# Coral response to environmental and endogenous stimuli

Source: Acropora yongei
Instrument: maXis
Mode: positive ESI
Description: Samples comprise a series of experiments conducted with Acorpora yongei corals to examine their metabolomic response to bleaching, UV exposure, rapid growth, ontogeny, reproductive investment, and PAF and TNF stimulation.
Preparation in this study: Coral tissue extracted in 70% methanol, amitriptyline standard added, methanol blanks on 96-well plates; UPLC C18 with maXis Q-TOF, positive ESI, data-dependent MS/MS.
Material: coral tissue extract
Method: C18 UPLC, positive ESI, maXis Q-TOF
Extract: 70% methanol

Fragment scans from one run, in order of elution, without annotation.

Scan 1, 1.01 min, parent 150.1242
strong (>30%): 134.097 135.103
medium (5-30%): 104.047 119.075 120.080 120.995 121.032 124.972 134.944 136.108 137.081

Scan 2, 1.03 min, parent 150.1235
strong (>30%): 135.104
medium (5-30%): 93.070 104.049 107.071 108.086 116.932 118.070 120.082 122.094 124.017 134.098 134.939 136.107 137.114
weak (<5%): 108.990

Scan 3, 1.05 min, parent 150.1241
strong (>30%): 120.079 134.096 135.104
medium (5-30%): 104.053 106.065 107.067 108.093 116.933 117.070 121.085 122.097 132.085 134.944 135.163 136.109 136.937 141.973
weak (<5%): 121.028

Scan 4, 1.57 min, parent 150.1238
strong (>30%): 134.098 135.104
medium (5-30%): 90.981 91.053 92.899 94.071 96.081 106.062 115.054 116.934 117.067 119.074 120.081 127.005 134.121 134.944 136.109 136.944

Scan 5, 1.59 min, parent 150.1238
strong (>30%): 120.081 134.098 135.104
medium (5-30%): 90.901 92.059 116.935 121.089 134.974 136.106 136.935 137.109 150.127

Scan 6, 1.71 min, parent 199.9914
strong (>30%): 138.952 140.961 156.961 158.971 174.973 176.979
medium (5-30%): 96.940 101.950 114.962 116.977 117.941 119.020 120.940 120.958 123.949 129.022 130.962 133.981 134.939 141.956 150.949 152.948 157.969 160.973 168.968 178.971 186.909 194.993

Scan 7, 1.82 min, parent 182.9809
strong (>30%): 97.968 101.950
medium (5-30%): 99.970 100.928 106.964 108.990 113.966 114.960 115.054 115.880 116.934 116.973 117.982 119.960 122.947 126.967 130.976 133.977 135.937 137.940 138.963 141.957 142.988 146.972 156.974 158.972 159.968 174.980

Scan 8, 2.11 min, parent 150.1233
strong (>30%): 134.096 135.105
medium (5-30%): 94.063 105.068 106.072 107.072 108.080 120.078 121.087 130.065 134.945 136.109 138.090 148.116
weak (<5%): 134.154

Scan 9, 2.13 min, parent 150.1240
strong (>30%): 134.096 135.104
medium (5-30%): 90.983 91.055 93.072 105.015 106.064 116.934 120.082 120.938 133.091 134.944 136.110

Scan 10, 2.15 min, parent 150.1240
strong (>30%): 134.096 135.106
medium (5-30%): 91.053 106.066 107.071 108.080 109.088 116.930 116.947 117.076 119.074 120.079 121.085 135.140 136.105 137.000 137.086 150.127
weak (<5%): 133.007 137.109

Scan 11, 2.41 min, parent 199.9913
strong (>30%): 120.951 122.951 124.945 134.941 138.951 140.959 156.964 158.971 174.976 176.982
medium (5-30%): 101.950 114.947 116.933 116.970 138.867 138.975 139.947 141.959 157.965 162.934 168.919 168.963 170.958 174.998 175.951 177.981 178.992 194.996

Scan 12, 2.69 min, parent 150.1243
strong (>30%): 134.096 135.105
medium (5-30%): 88.952 93.058 95.066 107.074 116.930 118.922 120.082 121.088 134.117 136.110 137.114 148.114
weak (<5%): 119.068
